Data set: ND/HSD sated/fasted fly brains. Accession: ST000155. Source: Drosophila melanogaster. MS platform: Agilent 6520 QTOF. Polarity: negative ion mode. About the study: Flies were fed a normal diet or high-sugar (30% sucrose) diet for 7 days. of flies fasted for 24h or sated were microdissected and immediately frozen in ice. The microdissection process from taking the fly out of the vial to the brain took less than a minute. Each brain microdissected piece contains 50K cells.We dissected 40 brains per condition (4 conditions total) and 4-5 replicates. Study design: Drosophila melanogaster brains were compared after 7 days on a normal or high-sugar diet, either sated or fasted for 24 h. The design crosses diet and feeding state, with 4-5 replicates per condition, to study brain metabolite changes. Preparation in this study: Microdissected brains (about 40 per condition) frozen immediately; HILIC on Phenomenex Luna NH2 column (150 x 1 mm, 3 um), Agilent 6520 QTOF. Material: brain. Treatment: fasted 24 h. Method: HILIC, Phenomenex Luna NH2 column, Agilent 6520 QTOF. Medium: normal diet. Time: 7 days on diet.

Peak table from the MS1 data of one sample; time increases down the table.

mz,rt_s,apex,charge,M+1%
214.918,988,1.0e3,-,-
176.981,989,1.1e3,-,-
134.972,989,8.0e2,-,-
269.064,990,1.4e3,-,-
248.869,991,1.2e3,-,-
192.903,992,2.0e3,-,-
230.909,992,7.0e2,-,-
150.938,993,1.3e3,-,-
152.930,993,8.8e2,-,-
114.926,994,2.4e3,-,-
194.940,995,1.8e3,-,-
140.937,995,1.4e3,-,-
294.884,995,8.8e2,-,-
254.882,995,7.8e2,-,-
155.947,996,2.4e3,-,-
188.905,996,2.3e3,-,-
115.076,996,8.4e2,-,-
276.858,996,8.1e2,-,-
248.971,997,1.8e3,-,-
270.932,997,7.7e2,-,-
310.901,998,1.8e3,-,-
270.877,998,1.5e3,-,-
212.909,998,1.2e3,-,-
94.981,999,1.1e3,-,-
143.108,999,1.0e3,-,-
370.867,999,9.7e2,-,-
196.911,999,8.9e2,-,-
230.860,999,8.2e2,-,-
236.861,1000,2.2e3,-,-
691.972,1000,1.5e3,-,-
1002.922,1000,1.2e3,-,-
1030.014,1000,1.0e3,-,-
98.952,1001,9.9e2,-,-
235.180,1001,8.7e2,-,-
199.172,1001,7.5e2,-,-
1000.925,1004,1.2e3,-,-
60.994,1009,7.5e2,-,-
134.935,1009,7.1e2,-,-
233.924,1010,2.3e3,-,-
196.908,1010,1.2e3,-,-
274.879,1010,9.7e2,-,-
270.881,1011,1.3e3,-,-
242.079,1011,1.0e3,-,-
293.082,1011,9.0e2,-,-
956.971,1012,9.4e2,-,-
236.863,1013,1.4e3,-,-
364.887,1014,7.4e2,-,-
217.084,1016,1.1e3,-,-
1002.929,1016,8.3e2,-,-
168.042,1017,1.0e3,-,-
199.170,1017,7.6e2,-,-
270.877,1019,1.4e3,-,-
1000.930,1020,8.4e2,-,-
364.891,1020,7.7e2,-,-
233.045,1021,8.0e2,-,-
396.862,1024,7.8e2,-,-
274.882,1027,9.0e2,-,-
156.985,1027,7.2e2,-,-
370.865,1028,1.3e3,-,-
171.137,1028,6.9e2,-,-
210.916,1029,2.3e3,-,-
176.045,1029,1.1e3,-,-
194.940,1030,1.5e3,-,-
1000.924,1035,1.2e3,-,-
210.917,1036,2.5e3,-,-
141.017,1036,1.3e3,-,-
983.995,1036,1.1e3,-,-
283.265,1036,8.5e2,-,-
171.140,1036,7.1e2,-,-
967.999,1036,6.9e2,-,-
156.945,1038,2.0e3,-,-
217.990,1039,1.1e3,-,-
78.960,1039,8.8e2,-,-
235.181,1040,7.2e2,-,-
176.929,1041,7.1e2,-,-
194.901,1041,7.0e2,-,-
293.891,1043,1.7e3,-,-
247.042,1043,8.9e2,-,-
214.913,1044,1.2e3,-,-
150.938,1044,9.8e2,-,-
212.910,1044,9.4e2,-,-
335.902,1047,7.3e2,-,-
173.103,1048,1.3e3,-,-
176.982,1048,8.3e2,-,-
196.904,1050,9.6e2,-,-
212.914,1053,7.7e2,-,-
171.139,1054,8.4e2,-,-
272.880,1054,7.6e2,-,-
157.123,1055,1.6e3,-,-
274.881,1055,1.2e3,-,-
259.920,1055,7.0e2,-,-
156.947,1056,1.9e3,-,-
196.908,1056,1.2e3,-,-
257.924,1057,7.2e2,-,-
176.043,1058,7.9e2,-,-
137.935,1060,7.9e2,-,-
192.903,1061,1.6e3,-,-
270.882,1061,1.5e3,-,-
143.107,1062,1.1e3,-,-
204.912,1062,8.1e2,-,-
312.901,1062,7.8e2,-,-
249.023,1062,7.5e2,-,-
210.920,1063,2.5e3,-,-
214.913,1063,1.5e3,-,-
176.928,1063,6.9e2,-,-
171.006,1064,1.6e3,-,-
440.876,1073,6.9e2,-,-
196.904,1075,1.1e3,-,-
311.901,1075,1.1e3,-,-
283.264,1075,7.7e2,-,-
335.902,1076,1.1e3,-,-
156.945,1078,1.7e3,-,-
171.139,1078,8.7e2,-,-
352.858,1079,2.1e3,-,-
137.937,1079,8.8e2,-,-
338.896,1079,7.8e2,-,-
259.922,1081,7.2e2,-,-
174.060,1081,7.0e2,-,-
346.878,1081,6.9e2,-,-
150.940,1083,7.4e2,-,-
325.017,1084,7.7e2,-,-
134.973,1084,7.6e2,-,-
430.835,1085,9.7e2,-,-
371.867,1086,8.9e2,-,-
257.924,1086,8.3e2,-,-
176.929,1087,8.4e2,-,-
1000.932,1087,7.8e2,-,-
176.983,1091,8.7e2,-,-
366.887,1094,2.1e3,-,-
442.866,1094,1.3e3,-,-
354.856,1094,8.6e2,-,-
1041.034,1095,2.1e3,-,-
956.976,1095,1.3e3,-,-
984.002,1095,1.1e3,-,-
270.884,1095,1.1e3,-,-
1030.010,1095,1.1e3,-,-
397.864,1095,8.0e2,-,-
293.891,1096,2.0e3,-,-
353.858,1096,9.0e2,-,-
365.889,1097,1.1e3,-,-
210.926,1098,2.3e3,-,-
372.867,1098,8.6e2,-,-
283.263,1100,8.3e2,-,-
152.932,1100,8.1e2,-,-
287.912,1101,1.8e3,-,-
196.904,1101,1.4e3,-,-
214.915,1102,1.9e3,-,-
294.890,1102,1.9e3,-,-
270.889,1102,9.9e2,-,-
338.900,1102,9.3e2,-,-
444.862,1102,8.3e2,-,-
490.801,1104,8.6e2,-,-
442.867,1105,1.4e3,-,-
134.973,1105,7.2e2,-,-
321.088,1106,2.4e3,1,22
194.939,1106,1.7e3,-,-
328.058,1106,1.4e3,-,-
150.937,1106,1.1e3,-,-
173.104,1106,1.0e3,-,-
344.033,1106,8.8e2,-,-
272.088,1107,1.6e3,-,-
304.060,1107,9.7e2,-,-
274.881,1108,1.8e3,-,-
430.836,1108,1.1e3,-,-
473.849,1109,8.1e2,-,-
308.076,1110,2.2e3,-,-
196.905,1111,1.3e3,-,-
156.947,1113,1.6e3,-,-
287.910,1116,1.5e3,-,-
456.832,1120,1.3e3,-,-
520.845,1120,7.6e2,-,-
880.020,1121,1.5e3,-,-
1041.044,1121,1.2e3,-,-
192.906,1122,7.7e2,-,-
335.902,1123,1.8e3,-,-
414.872,1123,1.7e3,1,31
412.824,1123,1.6e3,1,38
312.902,1123,1.2e3,-,-
352.859,1124,2.3e3,1,39
194.936,1124,1.7e3,-,-
395.868,1124,1.6e3,-,-
412.826,1124,1.5e3,-,-
217.086,1124,1.2e3,-,-
440.872,1124,1.2e3,-,-
203.070,1124,1.1e3,-,-
518.849,1124,1.1e3,-,-
578.818,1124,9.5e2,-,-
318.886,1124,7.9e2,-,-
594.775,1124,7.6e2,-,-
579.816,1124,7.4e2,-,-
534.808,1125,2.4e3,1,50
376.139,1125,2.2e3,-,-
157.124,1125,1.7e3,-,-
473.845,1125,1.4e3,-,-
366.988,1125,1.2e3,-,-
729.341,1125,9.5e2,-,-
231.097,1125,8.6e2,-,-
552.819,1125,8.3e2,-,-
259.922,1125,7.6e2,-,-
257.925,1126,8.5e2,-,-
461.193,1126,7.4e2,-,-
164.012,1127,1.5e3,-,-
500.841,1127,7.1e2,-,-
143.107,1128,9.9e2,-,-
319.096,1128,9.3e2,-,-
122.968,1128,7.3e2,-,-
503.961,1129,1.7e3,-,-
98.951,1129,6.9e2,-,-
141.016,1130,7.9e2,-,-
128.035,1131,9.5e2,-,-
504.078,1133,9.4e2,-,-
387.044,1134,2.5e3,-,-
58.031,1134,1.8e3,-,-
70.031,1134,9.1e2,-,-
369.989,1135,1.6e3,-,-
218.006,1135,9.2e2,-,-
409.024,1135,7.8e2,-,-
374.004,1135,7.2e2,-,-
132.031,1136,2.5e3,-,-
255.233,1136,1.2e3,-,-
171.140,1136,7.5e2,-,-
150.935,1137,1.1e3,-,-
425.985,1137,9.2e2,-,-
177.045,1137,8.4e2,-,-
210.915,1138,1.2e3,-,-
114.927,1139,7.7e2,-,-
310.903,1140,1.1e3,-,-
192.913,1142,1.2e3,-,-
176.939,1142,1.1e3,-,-
155.958,1144,2.0e3,-,-
74.033,1144,1.8e3,-,-
1000.925,1144,1.1e3,-,-
255.245,1144,1.1e3,-,-
134.982,1144,9.9e2,-,-
150.946,1144,9.3e2,-,-
983.994,1144,8.8e2,-,-
691.982,1144,7.2e2,-,-
706.001,1145,1.5e3,-,-
194.949,1146,2.4e3,-,-
240.016,1146,1.9e3,-,-
392.953,1146,9.4e2,-,-
138.949,1146,9.3e2,-,-
115.083,1146,8.1e2,-,-
166.035,1146,8.0e2,-,-
174.967,1147,2.5e3,-,-
313.982,1147,1.2e3,-,-
176.990,1147,1.0e3,-,-
396.958,1147,8.4e2,-,-
317.993,1147,7.1e2,-,-
114.935,1147,7.1e2,-,-
156.957,1149,1.9e3,-,-
351.016,1149,1.1e3,-,-
524.971,1150,9.5e2,-,-
437.061,1150,8.9e2,-,-
395.876,1150,8.0e2,-,-
553.082,1150,7.7e2,-,-
212.964,1150,7.4e2,-,-
428.988,1151,2.4e3,-,-
525.075,1151,2.1e3,-,-
260.032,1151,1.8e3,-,-
267.050,1151,1.4e3,-,-
576.957,1151,1.3e3,-,-
480.965,1151,1.2e3,-,-
138.942,1151,1.2e3,-,-
422.976,1151,1.1e3,-,-
524.979,1151,1.1e3,-,-
506.963,1151,9.3e2,-,-
499.977,1151,9.2e2,-,-
558.945,1151,7.6e2,-,-
538.962,1151,7.0e2,-,-
326.910,1152,2.1e3,-,-
326.961,1152,1.8e3,-,-
492.954,1152,1.3e3,-,-
88.043,1152,1.2e3,-,-
78.962,1152,1.2e3,-,-
174.164,1152,1.0e3,-,-
430.980,1152,9.4e2,-,-
422.004,1152,8.4e2,-,-
488.963,1152,7.6e2,-,-
473.852,1152,6.9e2,-,-
440.886,1153,1.2e3,-,-
516.987,1153,1.1e3,-,-
356.249,1153,9.0e2,-,-
404.903,1153,7.8e2,-,-
474.943,1153,7.8e2,-,-
272.885,1154,9.3e2,-,-
188.059,1154,7.2e2,-,-
344.923,1155,1.2e3,-,-
354.859,1155,7.5e2,-,-
578.823,1156,1.1e3,-,-
114.021,1156,9.7e2,-,-
531.315,1156,9.0e2,-,-
171.143,1156,7.2e2,-,-
439.879,1156,7.1e2,-,-
194.936,1157,2.4e3,-,-
274.887,1157,1.7e3,-,-
628.057,1157,1.6e3,-,-
338.898,1158,1.6e3,-,-
329.032,1158,1.4e3,-,-
456.835,1158,1.2e3,-,-
138.947,1158,9.8e2,-,-
430.839,1158,9.3e2,-,-
473.845,1158,8.8e2,-,-
156.033,1158,7.9e2,-,-
214.917,1159,1.1e3,-,-
252.921,1159,9.2e2,-,-
196.910,1159,8.6e2,-,-
118.948,1159,8.2e2,-,-
318.890,1159,8.2e2,-,-
337.902,1160,2.0e3,-,-
352.862,1160,1.7e3,-,-
534.811,1160,1.5e3,1,56
518.851,1160,1.3e3,-,-
426.084,1160,1.2e3,-,-
426.886,1160,1.2e3,-,-
578.817,1160,1.0e3,1,56
335.902,1161,2.3e3,-,-
370.871,1161,1.8e3,-,-
440.873,1161,1.5e3,1,32
414.874,1161,1.4e3,-,-
476.840,1161,9.9e2,-,-
114.929,1161,9.0e2,-,-
365.934,1161,7.4e2,-,-
156.949,1162,2.4e3,-,-
198.955,1162,1.9e3,-,-
287.951,1162,1.5e3,-,-
340.930,1162,1.2e3,-,-
444.905,1162,1.2e3,-,-
98.954,1162,1.1e3,-,-
59.016,1162,9.1e2,-,-
208.935,1163,2.0e3,-,-
587.028,1163,1.3e3,1,32
365.925,1163,7.9e2,-,-
337.898,1164,2.0e3,-,-
294.889,1164,1.5e3,-,-
293.892,1164,1.2e3,-,-
364.891,1164,9.7e2,-,-
270.933,1164,9.6e2,-,-
603.005,1164,7.4e2,-,-
397.866,1165,1.6e3,-,-
192.905,1165,1.6e3,-,-
270.882,1165,1.2e3,-,-
418.909,1165,1.1e3,-,-
171.069,1165,1.0e3,-,-
207.070,1166,2.5e3,1,22
234.922,1166,2.3e3,-,-
233.925,1166,2.0e3,-,-
132.937,1166,1.8e3,-,-
138.941,1166,1.3e3,-,-
150.937,1166,1.3e3,-,-
194.940,1167,2.5e3,-,-
210.921,1167,2.4e3,-,-
157.125,1167,1.7e3,-,-
395.870,1167,1.4e3,-,-
257.927,1167,1.1e3,-,-
171.139,1167,1.0e3,-,-
272.882,1167,7.6e2,-,-
155.948,1168,2.5e3,-,-
275.091,1168,2.3e3,-,-
255.233,1168,1.4e3,-,-
274.882,1168,1.3e3,-,-
412.826,1168,1.3e3,-,-
134.972,1168,1.0e3,-,-
283.263,1168,8.8e2,-,-
306.077,1169,2.4e3,-,-
784.150,1169,1.9e3,1,39
664.118,1169,7.6e2,-,-
248.974,1170,1.3e3,-,-
561.976,1171,1.8e3,-,-
528.007,1171,9.9e2,-,-
675.974,1171,8.2e2,-,-
134.047,1172,2.1e3,-,-
708.138,1172,1.9e3,-,-
330.902,1172,1.8e3,-,-
383.058,1172,1.7e3,-,-
294.885,1172,1.6e3,-,-
211.003,1172,1.4e3,-,-
390.863,1172,1.2e3,-,-
255.236,1172,1.2e3,-,-
606.067,1172,1.1e3,-,-
450.028,1172,1.0e3,-,-
418.004,1172,8.7e2,-,-
638.145,1173,1.1e3,-,-
691.974,1173,8.7e2,-,-
408.876,1173,8.6e2,-,-
481.984,1174,1.9e3,-,-
563.985,1174,1.4e3,-,-
1002.922,1174,1.2e3,-,-
383.158,1174,9.3e2,-,-
983.998,1174,9.2e2,-,-
481.031,1174,9.0e2,-,-
481.990,1175,1.9e3,-,-
274.899,1175,1.0e3,-,-
512.080,1176,1.1e3,-,-
202.976,1178,1.3e3,-,-
255.231,1178,1.0e3,-,-
278.920,1178,9.7e2,-,-
143.013,1178,7.2e2,-,-
365.165,1179,9.1e2,-,-
369.009,1179,6.9e2,-,-
